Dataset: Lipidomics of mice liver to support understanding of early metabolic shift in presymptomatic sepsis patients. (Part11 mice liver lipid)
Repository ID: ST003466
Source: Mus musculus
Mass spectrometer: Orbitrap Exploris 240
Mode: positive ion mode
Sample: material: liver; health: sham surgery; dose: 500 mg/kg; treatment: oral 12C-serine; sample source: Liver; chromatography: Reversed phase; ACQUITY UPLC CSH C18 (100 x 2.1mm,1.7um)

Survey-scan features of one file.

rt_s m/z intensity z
45 277.107 1.2e6 -
45 297.133 9.3e5 -
45 227.450 8.0e5 -
45 300.144 7.0e5 -
46 724.966 1.1e6 2
46 996.602 1.1e6 -
47 458.288 6.2e5 -
47 530.311 3.7e5 -
47 541.348 3.3e5 -
48 367.105 3.3e5 -
48 295.101 3.0e5 -
48 350.892 2.5e5 -
48 255.944 1.6e5 -
48 429.227 2.9e5 -
49 455.785 5.2e5 2
49 426.342 1.2e5 -
50 390.219 4.7e5 -
50 910.562 3.5e5 1
50 288.290 2.8e5 1
50 212.143 1.1e5 -
50 472.307 3.6e5 1
50 335.133 1.7e5 -
50 221.154 1.3e5 -
51 253.180 5.2e5 -
51 273.185 2.8e5 1
51 399.217 2.1e5 1
52 414.373 4.0e5 1
52 307.032 2.1e5 -
52 533.284 1.9e5 -
52 755.469 1.7e5 1
52 397.201 4.7e5 -
52 414.228 4.7e5 -
52 427.264 2.6e5 3
52 263.128 2.3e5 -
52 452.322 2.0e5 -
52 442.259 1.8e5 -
52 792.568 1.5e5 1
52 339.153 1.5e5 1
52 283.126 1.4e5 -
52 460.198 1.2e5 -
53 640.393 9.5e5 2
53 567.364 6.6e5 1
53 297.082 4.0e5 1
53 337.075 3.8e5 1
53 299.062 3.1e5 1
53 748.542 2.9e5 1
53 566.324 2.7e5 1
53 516.332 2.4e5 -
53 353.049 2.3e5 -
53 225.043 2.0e5 -
53 224.063 1.5e5 -
53 225.061 1.4e5 -
53 848.516 1.4e5 -
53 1279.778 1.4e5 1
54 506.267 1.2e6 1
54 266.150 1.2e6 1
54 433.178 1.1e6 1
54 542.324 9.6e5 1
54 210.087 9.4e5 -
54 704.515 3.8e5 1
54 478.236 3.8e5 1
54 450.204 3.0e5 1
54 530.348 2.1e5 1
54 430.259 1.9e5 -
54 331.217 1.8e5 -
54 251.128 1.3e5 -
54 458.290 1.2e5 -
54 660.489 4.4e5 1
54 265.079 1.7e5 -
55 616.463 5.3e5 1
55 578.039 2.2e5 3
56 572.437 6.4e5 1
56 428.389 4.8e5 1
56 500.278 1.9e5 -
56 350.173 2.3e5 -
56 381.254 1.2e5 -
56 866.557 1.2e5 2
57 528.411 6.1e5 1
57 597.375 2.4e5 2
57 334.178 2.1e5 -
57 416.389 1.9e5 -
57 247.169 1.1e5 -
58 432.384 1.3e5 1
58 484.384 6.3e5 -
58 806.583 1.8e5 1
58 302.305 1.3e5 -
59 440.358 6.9e5 -
59 503.114 3.0e5 1
59 762.558 2.9e5 1
59 239.149 1.3e5 -
59 652.292 6.6e5 1
59 718.531 4.7e5 1
59 606.296 2.9e5 1
59 720.280 2.1e5 1
59 280.263 1.9e5 -
59 520.331 1.4e5 -
59 379.306 1.3e5 -
59 614.484 1.2e5 -
59 704.255 1.2e5 -
59 476.277 1.1e5 -
